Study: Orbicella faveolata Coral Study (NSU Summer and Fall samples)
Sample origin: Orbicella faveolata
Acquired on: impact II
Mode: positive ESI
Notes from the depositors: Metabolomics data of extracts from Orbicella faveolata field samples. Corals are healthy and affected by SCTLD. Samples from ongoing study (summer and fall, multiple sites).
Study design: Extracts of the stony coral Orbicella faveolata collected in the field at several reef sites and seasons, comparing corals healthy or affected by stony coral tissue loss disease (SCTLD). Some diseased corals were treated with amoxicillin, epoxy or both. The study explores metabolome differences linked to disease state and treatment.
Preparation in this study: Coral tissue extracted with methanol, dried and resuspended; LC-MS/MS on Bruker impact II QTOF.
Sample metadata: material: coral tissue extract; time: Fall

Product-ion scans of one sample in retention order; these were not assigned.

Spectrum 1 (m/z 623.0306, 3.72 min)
Top: 540.008 477.990 393.971
High: 558.018 475.994 455.988 415.973 413.977 351.960 331.953 289.943
Mid: 395.967 373.965 353.956 333.950 311.948 309.953 291.939 287.949 269.938 267.942 248.981 227.927 186.963 125.991

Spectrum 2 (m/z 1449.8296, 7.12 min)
Top: 1447.498
Mid: 1441.489 297.107 136.075

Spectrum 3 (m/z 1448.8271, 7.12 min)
Top: 1447.161
Mid: 1441.825 1441.159 136.075

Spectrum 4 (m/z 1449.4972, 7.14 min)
Top: 1447.499
Mid: 1441.165 297.107 249.123 136.075
Low: 70.065

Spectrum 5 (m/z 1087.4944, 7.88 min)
Top: 1087.497 295.129 277.118 249.123
High: 793.375 501.235 390.202 362.207
Mid: 680.291 652.298 408.213 404.182 70.064
Low: 684.323

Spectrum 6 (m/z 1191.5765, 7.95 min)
Top: 1191.581
High: 399.213
Mid: 155.093
Low: 382.189

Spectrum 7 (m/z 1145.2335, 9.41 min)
Top: 474.186
High: 277.117
Mid: 152.071

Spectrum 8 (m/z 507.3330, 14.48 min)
Top: 104.106
High: 184.073
Mid: 124.999 86.096

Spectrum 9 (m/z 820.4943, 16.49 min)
Top: 184.073
Mid: 617.477 277.179
Low: 341.306

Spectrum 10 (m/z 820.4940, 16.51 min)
Top: 184.073
Mid: 617.477 277.180

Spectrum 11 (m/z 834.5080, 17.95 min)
Top: 184.073
High: 277.180
Mid: 834.510 649.502
Low: 617.475 86.095

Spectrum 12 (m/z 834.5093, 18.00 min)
Top: 277.179 184.073
High: 834.510
Mid: 802.484 649.503 617.474 249.184 137.059
Low: 341.306 86.096
